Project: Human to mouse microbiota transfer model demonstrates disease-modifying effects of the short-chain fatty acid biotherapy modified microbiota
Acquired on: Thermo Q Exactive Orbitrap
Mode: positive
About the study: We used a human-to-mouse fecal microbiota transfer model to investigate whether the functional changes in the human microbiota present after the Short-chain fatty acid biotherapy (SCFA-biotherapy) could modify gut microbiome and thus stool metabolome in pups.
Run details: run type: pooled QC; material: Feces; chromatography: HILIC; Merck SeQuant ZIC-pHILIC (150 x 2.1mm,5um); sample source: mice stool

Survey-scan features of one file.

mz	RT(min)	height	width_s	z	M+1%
196.9549	27.09	1.6e6	8	-	-
312.2173	27.09	1.4e6	10	1	20
203.1073	27.09	1.2e6	9	1	12
165.0550	27.11	3.0e6	9	1	8
183.0657	27.11	2.2e6	10	1	11
161.0969	27.11	2.1e6	10	1	12
221.1177	27.11	1.6e6	10	1	12
104.0707	27.11	1.2e6	23	-	-
294.2066	27.13	1.5e6	11	1	24
296.2224	27.13	1.4e6	9	1	16
102.0915	27.14	1.9e6	9	-	-
171.1132	27.16	3.0e6	192	1	9
214.0912	27.20	4.1e6	201	-	-
349.2649	27.33	1.4e6	27	-	-
144.1385	27.36	2.8e6	26	-	-
194.1182	27.37	2.2e6	42	-	-
177.0550	27.40	3.1e6	27	-	-
304.2485	27.40	1.3e6	24	-	-
340.2035	27.40	1.2e6	28	-	-
272.2588	27.40	1.2e6	23	-	-
462.3507	27.40	1.1e6	23	2	61
234.1854	27.42	1.6e6	24	-	-
343.2945	27.42	1.3e6	23	-	-
393.3123	27.42	1.3e6	19	-	-
238.1443	27.43	1.4e6	27	-	-
197.1291	27.43	1.1e6	22	-	-
360.1812	27.45	2.5e6	25	1	27
172.1700	27.45	1.9e6	26	-	-
199.1698	27.45	1.1e6	29	-	-
200.2014	27.46	5.9e6	25	-	-
228.1960	27.46	4.9e6	25	-	-
158.1543	27.46	4.6e6	25	1	15
149.0236	27.46	4.5e6	31	1	12
238.1807	27.46	1.8e6	21	-	-
155.1181	27.46	1.1e6	29	-	-
340.1807	27.46	1.1e6	8	-	-
497.3380	27.48	4.3e6	28	1	32
223.0970	27.48	3.5e6	27	-	-
279.1592	27.48	3.4e6	24	1	20
222.1492	27.48	3.2e6	27	1	22
253.1915	27.48	1.4e6	19	-	-
215.1756	27.48	1.2e6	17	-	-
227.1993	27.48	1.1e6	29	-	-
316.1889	27.51	1.4e6	19	-	-
207.1595	27.51	1.3e6	31	-	-
256.1547	27.51	1.2e6	25	-	-
295.2382	27.51	1.1e6	20	-	-
343.1540	27.53	2.7e6	19	-	-
220.1335	27.53	1.9e6	24	-	-
114.0915	27.53	1.8e6	31	-	-
400.2444	27.54	4.2e6	32	1	29
475.3256	27.54	2.3e6	22	1	33
209.1651	27.54	1.7e6	27	-	-
243.2068	27.54	1.2e6	26	-	-
278.2131	27.56	3.7e6	25	1	19
701.4940	27.56	3.0e6	21	1	43
383.2175	27.56	2.7e6	36	1	28
192.1388	27.56	1.4e6	25	-	-
405.1991	27.56	1.2e6	31	-	-
275.1756	27.56	1.1e6	24	-	-
172.1335	27.57	2.4e6	48	-	-
217.1076	27.57	1.9e6	57	-	-
351.7516	27.59	2.1e6	24	2	27
85.0640	27.59	1.1e6	88	-	-
229.1818	27.60	1.3e6	29	-	-
227.6774	27.62	2.5e6	29	-	-
123.0555	27.62	1.5e6	35	-	-
340.3155	27.62	1.1e6	11	2	45
100.0758	27.63	1.1e6	60	-	-
225.1965	27.65	2.8e6	21	-	-
180.1023	27.69	1.3e6	27	-	-
198.0048	27.82	1.1e6	17	-	-
340.3280	28.10	1.2e6	5	-	-
331.7556	28.16	1.5e6	37	-	-
340.2035	28.16	1.2e6	10	2	38
340.1911	28.20	1.2e6	13	2	45
276.7282	28.22	5.9e6	95	-	-
277.2299	28.26	2.1e6	93	-	-
331.2544	28.31	2.8e6	91	-	-
340.2263	28.31	2.2e6	30	-	-
112.0871	28.31	1.6e6	100	-	-
702.4959	28.31	1.2e6	23	-	-
340.2166	28.42	2.7e6	43	2	36
682.5201	28.42	1.4e6	36	-	-
351.2505	28.48	4.3e6	41	2	44
340.3271	28.48	1.6e6	6	-	-
701.4938	28.51	2.5e6	42	-	-
151.0328	29.27	1.7e6	21	1	7
